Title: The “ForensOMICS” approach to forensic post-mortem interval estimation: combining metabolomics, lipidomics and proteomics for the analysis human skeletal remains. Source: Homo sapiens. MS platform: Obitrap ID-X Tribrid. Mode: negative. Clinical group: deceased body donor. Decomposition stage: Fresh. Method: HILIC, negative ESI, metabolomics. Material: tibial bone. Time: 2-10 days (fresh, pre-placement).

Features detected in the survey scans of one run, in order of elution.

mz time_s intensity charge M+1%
827.558 449 1.1e5 1 44
1115.529 449 7.8e4 1 48
1109.512 449 6.5e4 1 63
736.579 449 4.6e4 - -
700.444 449 3.0e4 - -
859.561 449 3.0e4 - -
872.560 449 1.1e5 1 45
783.574 449 4.8e4 1 59
488.321 449 4.8e4 - -
1177.500 449 4.7e4 1 55
689.392 450 6.7e4 1 46
854.588 450 6.7e4 1 55
940.546 450 4.9e4 1 63
1183.517 450 4.6e4 1 60
971.527 450 3.7e4 - -
583.213 451 3.3e4 - -
611.450 451 3.1e4 - -
840.470 451 3.0e4 - -
452.311 451 4.0e4 - -
536.391 452 5.5e4 1 42
947.803 452 3.5e4 1 68
687.542 453 5.9e4 - -
971.714 453 3.8e4 1 63
560.347 454 9.3e4 - -
895.612 454 7.4e4 - -
892.615 454 3.7e4 1 68
937.583 455 5.7e4 1 53
709.558 455 5.7e4 1 53
811.452 455 3.9e4 2 50
707.544 455 1.1e5 1 46
482.331 455 1.0e5 - -
1005.572 455 4.5e4 - -
1019.608 455 4.0e4 1 77
730.327 455 3.4e4 - -
977.637 457 1.1e5 1 58
570.508 457 6.3e4 1 38
810.950 457 5.0e4 - -
896.615 457 4.1e4 - -
1090.239 457 8.6e4 1 88
1117.257 457 7.3e4 1 98
1089.238 457 6.4e4 - -
777.960 457 6.4e4 - -
722.406 457 4.5e4 - -
774.594 457 3.1e4 - -
753.545 458 6.5e4 1 66
1116.256 458 6.0e4 - -
781.576 458 4.0e4 - -
762.454 458 3.6e4 - -
989.615 458 2.9e4 - -
772.374 458 5.6e4 - -
515.894 458 3.0e4 - -
921.627 459 7.7e4 1 59
766.536 459 5.2e4 - -
716.521 459 3.9e4 - -
543.440 460 4.9e4 - -
829.578 460 4.8e4 - -
789.473 460 3.1e4 - -
483.326 460 1.1e5 1 40
441.279 460 3.4e4 - -
898.574 461 5.3e4 1 39
709.361 461 3.6e4 - -
751.408 461 3.6e4 - -
808.598 461 3.5e4 - -
673.391 461 3.5e4 1 64
866.587 461 3.2e4 - -
590.489 462 9.2e4 1 52
556.484 462 5.5e4 - -
617.508 462 5.2e4 - -
570.464 462 5.0e4 - -
714.841 462 3.1e4 - -
702.807 462 2.9e4 - -
568.836 462 2.9e4 - -
580.493 462 1.4e5 1 35
487.377 462 4.5e4 - -
912.602 462 3.7e4 - -
708.824 462 3.6e4 - -
597.484 462 3.4e4 - -
785.588 462 3.1e4 - -
865.583 462 2.9e4 - -
792.573 463 4.2e4 - -
963.710 463 3.9e4 - -
799.426 463 3.1e4 - -
742.536 463 3.1e4 - -
694.491 464 1.4e5 1 44
640.466 464 1.1e5 - -
718.853 464 8.3e4 - -
621.470 464 6.4e4 1 44
712.836 464 6.4e4 - -
620.536 464 4.5e4 - -
452.860 464 4.2e4 - -
724.440 464 4.1e4 - -
773.485 464 1.5e5 - -
830.685 464 1.4e5 - -
718.483 464 1.2e5 1 50
608.503 464 7.7e4 - -
734.521 464 5.6e4 - -
1137.007 464 5.0e4 - -
831.688 465 1.2e5 - -
700.492 465 9.3e4 1 30
690.532 465 9.1e4 - -
